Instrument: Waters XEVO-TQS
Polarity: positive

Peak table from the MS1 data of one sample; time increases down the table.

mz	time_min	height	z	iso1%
762.891	8.99	9.6e7	-	-
838.819	8.99	8.7e7	-	-
603.349	8.99	7.8e7	-	-
743.940	9.02	1.2e8	-	-
810.009	9.06	1.2e8	-	-
603.477	9.06	7.7e7	-	-
603.669	9.06	6.5e7	-	-
810.842	9.09	1.2e8	-	-
734.337	9.09	1.2e8	-	-
810.970	9.09	1.2e8	-	-
745.669	9.09	1.2e8	-	-
734.401	9.09	1.1e8	-	-
734.529	9.09	1.1e8	-	-
734.657	9.09	1.0e8	-	-
734.081	9.09	9.2e7	-	-
745.925	9.09	9.0e7	-	-
603.605	9.09	7.8e7	-	-
746.245	9.13	8.6e7	-	-
734.017	9.13	7.1e7	-	-
145.469	9.16	1.2e8	-	-
147.390	9.16	1.2e8	-	-
734.465	9.16	1.2e8	-	-
734.593	9.16	1.1e8	-	-
734.145	9.16	1.0e8	-	-
146.430	9.16	9.9e7	-	-
746.181	9.16	9.8e7	-	-
746.117	9.16	9.7e7	-	-
734.913	9.16	8.4e7	-	-
745.733	9.19	1.1e8	-	-
734.209	9.19	1.1e8	-	-
746.053	9.19	1.1e8	-	-
735.106	9.19	9.7e7	-	-
734.849	9.19	9.6e7	-	-
735.042	9.19	9.5e7	-	-
745.989	9.19	9.4e7	-	-
745.861	9.19	9.3e7	-	-
734.786	9.19	9.0e7	-	-
735.170	9.19	8.9e7	-	-
735.234	9.19	8.8e7	-	-
734.978	9.19	8.5e7	-	-
603.413	9.19	8.3e7	-	-
735.298	9.19	8.3e7	-	-
782.481	9.19	8.2e7	-	-
782.417	9.19	8.2e7	-	-
603.221	9.19	7.9e7	-	-
759.818	9.19	7.9e7	-	-
603.285	9.19	7.7e7	-	-
603.157	9.19	7.7e7	-	-
735.426	9.19	7.1e7	-	-
790.868	9.23	1.2e8	-	-
808.665	9.23	1.2e8	-	-
808.729	9.23	1.2e8	-	-
808.985	9.23	1.2e8	-	-
808.089	9.23	1.2e8	-	-
808.793	9.23	1.2e8	-	-
791.316	9.23	1.2e8	-	-
808.857	9.23	1.1e8	-	-
790.931	9.23	1.1e8	-	-
808.025	9.23	1.1e8	-	-
808.921	9.23	1.0e8	-	-
809.625	9.23	1.0e8	-	-
809.689	9.23	9.9e7	-	-
745.797	9.23	9.9e7	-	-
809.753	9.23	9.4e7	-	-
809.817	9.23	9.0e7	-	-
782.353	9.23	8.9e7	-	-
782.161	9.23	8.7e7	-	-
783.185	9.23	8.6e7	-	-
782.225	9.23	8.5e7	-	-
771.213	9.23	8.5e7	-	-
782.545	9.23	8.3e7	-	-
782.737	9.23	8.1e7	-	-
782.289	9.23	8.1e7	-	-
783.057	9.23	8.0e7	-	-
783.121	9.23	8.0e7	-	-
782.609	9.23	8.0e7	-	-
782.801	9.23	7.8e7	-	-
783.249	9.23	7.7e7	-	-
782.673	9.23	7.7e7	-	-
782.097	9.23	7.5e7	-	-
782.929	9.23	6.3e7	-	-
783.377	9.23	6.0e7	-	-
627.613	9.26	1.2e8	-	-
770.637	9.26	1.2e8	-	-
628.126	9.26	1.2e8	-	-
628.062	9.26	1.2e8	-	-
627.677	9.26	1.2e8	-	-
734.273	9.26	1.2e8	-	-
628.190	9.26	1.2e8	-	-
628.254	9.26	1.1e8	-	-
627.997	9.26	1.1e8	-	-
627.165	9.26	1.1e8	-	-
627.741	9.26	1.1e8	-	-
770.701	9.26	1.1e8	-	-
770.765	9.26	1.1e8	-	-
627.101	9.26	1.1e8	-	-
627.805	9.26	1.1e8	-	-
627.870	9.26	1.1e8	-	-
627.933	9.26	1.0e8	-	-
770.829	9.26	1.0e8	-	-
767.820	9.26	9.8e7	-	-
770.893	9.26	9.6e7	-	-
734.721	9.26	9.6e7	-	-
628.318	9.26	9.3e7	-	-
627.037	9.26	9.2e7	-	-
628.382	9.26	9.0e7	-	-
771.085	9.26	8.8e7	-	-
771.021	9.26	8.6e7	-	-
771.149	9.26	8.4e7	-	-
771.341	9.26	7.7e7	-	-
771.277	9.26	7.5e7	-	-
770.957	9.26	7.2e7	-	-
802.007	9.26	6.9e7	-	-
771.405	9.26	6.5e7	-	-
234.098	9.40	1.3e7	-	-
227.310	9.43	6.8e6	-	-
173.198	9.43	5.9e6	-	-
172.814	9.43	5.2e6	-	-
267.844	9.43	4.9e6	-	-
227.438	9.43	4.7e6	-	-
268.164	9.43	4.4e6	-	-
161.927	9.47	7.7e6	-	-
268.036	9.47	6.8e6	-	-
236.339	9.47	5.4e6	-	-
234.354	9.47	4.9e6	-	-
267.908	9.47	4.7e6	-	-
150.144	9.47	4.6e6	-	-
59.075	9.50	4.8e7	-	-
58.947	9.50	4.7e7	-	-
59.331	9.50	3.8e7	-	-
147.454	9.50	1.8e7	-	-
145.533	9.50	1.6e7	-	-
58.499	9.50	1.6e7	-	-
144.316	9.50	1.4e7	-	-
56.129	9.50	1.4e7	-	-
146.302	9.50	1.3e7	-	-
56.065	9.50	1.2e7	-	-
55.809	9.50	1.2e7	-	-
56.321	9.50	1.2e7	-	-
55.937	9.50	1.1e7	-	-
56.193	9.50	1.1e7	-	-
55.745	9.50	1.0e7	-	-
144.252	9.50	9.8e6	-	-
55.681	9.50	9.4e6	-	-
55.616	9.50	8.6e6	-	-
161.799	9.50	8.4e6	-	-
56.257	9.50	8.3e6	-	-
161.735	9.50	8.1e6	-	-
162.056	9.50	8.1e6	-	-
82.964	9.50	7.8e6	-	-
161.863	9.50	7.6e6	-	-
138.681	9.50	7.2e6	-	-
161.543	9.50	6.7e6	-	-
173.262	9.50	6.6e6	-	-
162.312	9.50	6.6e6	-	-
55.552	9.50	6.5e6	-	-
162.248	9.50	5.9e6	-	-
173.134	9.50	5.6e6	-	-
173.326	9.50	5.5e6	-	-
173.006	9.50	5.5e6	-	-
128.114	9.50	5.4e6	-	-
138.553	9.50	5.3e6	-	-
58.306	9.50	5.2e6	-	-
128.178	9.50	4.9e6	-	-
161.479	9.50	4.8e6	-	-
163.977	9.50	4.6e6	-	-
182.356	9.50	4.3e6	-	-
237.940	9.50	4.2e6	-	-
144.124	9.50	4.1e6	-	-
184.341	9.50	4.0e6	-	-
195.740	9.50	4.0e6	-	-
183.829	9.50	3.9e6	-	-
128.306	9.50	3.8e6	-	-
143.292	9.50	3.6e6	-	-
184.277	9.50	3.4e6	-	-
182.420	9.50	3.3e6	-	-
184.469	9.50	3.2e6	-	-
181.139	9.53	5.5e7	-	-
181.075	9.53	5.5e7	-	-
180.947	9.53	5.3e7	-	-
181.203	9.53	4.9e7	-	-
59.139	9.53	4.8e7	-	-
59.011	9.53	4.7e7	-	-
180.883	9.53	4.7e7	-	-
58.883	9.53	4.6e7	-	-
58.755	9.53	4.5e7	-	-
59.203	9.53	4.5e7	-	-
58.819	9.53	4.1e7	-	-
180.691	9.53	3.9e7	-	-
180.627	9.53	3.8e7	-	-
58.691	9.53	3.6e7	-	-
59.267	9.53	3.6e7	-	-
58.627	9.53	3.2e7	-	-
180.563	9.53	2.8e7	-	-
59.395	9.53	2.7e7	-	-
58.563	9.53	2.5e7	-	-
180.499	9.53	2.4e7	-	-
197.149	9.53	2.2e7	-	-
197.341	9.53	2.0e7	-	-
197.277	9.53	2.0e7	-	-
222.123	9.53	1.9e7	-	-
221.931	9.53	1.9e7	-	-
221.995	9.53	1.9e7	-	-
222.443	9.53	1.9e7	-	-
221.803	9.53	1.8e7	-	-
221.867	9.53	1.8e7	-	-
221.739	9.53	1.8e7	-	-
222.251	9.53	1.8e7	-	-
222.059	9.53	1.8e7	-	-
222.315	9.53	1.7e7	-	-
222.187	9.53	1.7e7	-	-
181.523	9.53	1.6e7	-	-
222.379	9.53	1.6e7	-	-
196.636	9.53	1.6e7	-	-
222.507	9.53	1.4e7	-	-
221.675	9.53	1.3e7	-	-
181.587	9.53	1.2e7	-	-
180.435	9.53	1.2e7	-	-
56.001	9.53	1.2e7	-	-
180.371	9.53	1.2e7	-	-
55.873	9.53	1.2e7	-	-
197.469	9.53	1.1e7	-	-
179.538	9.53	1.0e7	-	-
180.179	9.53	9.7e6	-	-
138.937	9.53	9.4e6	-	-
179.986	9.53	9.1e6	-	-
222.571	9.53	8.5e6	-	-
139.129	9.53	8.5e6	-	-
139.001	9.53	8.4e6	-	-
138.809	9.53	8.3e6	-	-
180.243	9.53	8.2e6	-	-
221.547	9.53	7.8e6	-	-
58.370	9.53	7.7e6	-	-
139.193	9.53	7.7e6	-	-
139.321	9.53	7.6e6	-	-
180.307	9.53	7.6e6	-	-
161.992	9.53	7.6e6	-	-
138.873	9.53	7.4e6	-	-
139.257	9.53	7.4e6	-	-
138.745	9.53	6.7e6	-	-
182.164	9.53	6.4e6	-	-
161.607	9.53	6.3e6	-	-
83.092	9.53	6.1e6	-	-
179.730	9.53	6.0e6	-	-
82.836	9.53	5.8e6	-	-
179.922	9.53	5.7e6	-	-
196.316	9.53	5.7e6	-	-
82.900	9.53	5.5e6	-	-
182.100	9.53	5.2e6	-	-
56.385	9.53	5.0e6	-	-
184.213	9.53	4.9e6	-	-
55.488	9.53	4.9e6	-	-
196.188	9.53	4.9e6	-	-
82.708	9.53	4.8e6	-	-
238.132	9.53	4.7e6	-	-
183.893	9.53	4.5e6	-	-
182.228	9.53	4.4e6	-	-
181.844	9.53	4.1e6	-	-
238.260	9.53	3.9e6	-	-
197.597	9.53	3.9e6	-	-
82.644	9.53	3.9e6	-	-
162.440	9.53	3.7e6	-	-
154.691	9.53	3.5e6	-	-
237.812	9.53	3.5e6	-	-
184.405	9.53	3.2e6	-	-
221.483	9.53	2.9e6	-	-
269.957	9.53	2.9e6	-	-
197.789	9.53	2.8e6	-	-
181.011	9.57	5.0e7	-	-
180.819	9.57	4.7e7	-	-
181.331	9.57	4.3e7	-	-
181.395	9.57	3.9e7	-	-
181.459	9.57	2.7e7	-	-
197.021	9.57	2.3e7	-	-
196.893	9.57	2.1e7	-	-
196.957	9.57	1.9e7	-	-
196.764	9.57	1.9e7	-	-
60.356	9.57	1.6e7	-	-
197.405	9.57	1.4e7	-	-
221.611	9.57	1.1e7	-	-
139.065	9.57	8.7e6	-	-
162.120	9.57	7.7e6	-	-
139.385	9.57	7.4e6	-	-
180.051	9.57	7.2e6	-	-
179.858	9.57	6.7e6	-	-
179.602	9.57	6.6e6	-	-
197.533	9.57	6.1e6	-	-
179.794	9.57	6.0e6	-	-
181.651	9.57	5.8e6	-	-
138.617	9.57	5.6e6	-	-
196.060	9.57	5.4e6	-	-
83.284	9.57	5.4e6	-	-
179.666	9.57	5.3e6	-	-
164.169	9.57	4.7e6	-	-
222.635	9.57	4.5e6	-	-
195.868	9.57	4.5e6	-	-
181.908	9.57	4.4e6	-	-
196.252	9.57	4.2e6	-	-
143.164	9.57	3.9e6	-	-
60.036	9.60	2.3e7	-	-
197.085	9.60	2.2e7	-	-
197.213	9.60	2.2e7	-	-
196.828	9.60	2.1e7	-	-
196.700	9.60	2.1e7	-	-
59.715	9.60	1.9e7	-	-
196.572	9.60	1.4e7	-	-
59.459	9.60	1.3e7	-	-
196.508	9.60	1.0e7	-	-
58.434	9.60	9.4e6	-	-
60.420	9.60	9.2e6	-	-
199.390	9.60	6.6e6	-	-
195.804	9.60	4.9e6	-	-
241.078	9.60	3.9e6	-	-
155.395	9.60	3.7e6	-	-
74.254	9.60	3.5e6	-	-
198.045	9.60	3.2e6	-	-
197.981	9.60	3.0e6	-	-
154.563	9.60	2.9e6	-	-
182.484	9.60	2.8e6	-	-
196.444	9.64	6.5e6	-	-
240.885	9.64	4.5e6	-	-
195.228	9.64	3.2e6	-	-
154.883	9.64	2.9e6	-	-
140.282	9.67	1.3e7	-	-
154.819	9.67	3.7e6	-	-
201.055	9.67	1.8e6	-	-
139.962	9.70	1.8e7	-	-
140.026	9.70	1.8e7	-	-
139.834	9.70	1.8e7	-	-
139.770	9.70	1.7e7	-	-
139.898	9.70	1.6e7	-	-
139.642	9.70	1.6e7	-	-
140.090	9.70	1.5e7	-	-
139.706	9.70	1.5e7	-	-
139.577	9.70	1.5e7	-	-
140.218	9.70	1.3e7	-	-
140.154	9.70	1.3e7	-	-
139.513	9.70	1.2e7	-	-
155.652	9.70	8.2e6	-	-
140.346	9.70	7.8e6	-	-
155.908	9.70	7.4e6	-	-
139.449	9.70	7.2e6	-	-
155.972	9.70	6.8e6	-	-
156.100	9.70	6.6e6	-	-
155.716	9.70	6.5e6	-	-
156.036	9.70	6.1e6	-	-
155.524	9.70	6.1e6	-	-
155.780	9.70	6.0e6	-	-
155.459	9.70	4.8e6	-	-
97.950	9.70	3.7e6	-	-
98.142	9.70	3.2e6	-	-
97.886	9.70	2.4e6	-	-
97.822	9.70	2.1e6	-	-
155.844	9.74	7.5e6	-	-
156.164	9.74	5.1e6	-	-
97.694	9.84	1.9e6	-	-
194.267	9.87	1.8e6	-	-
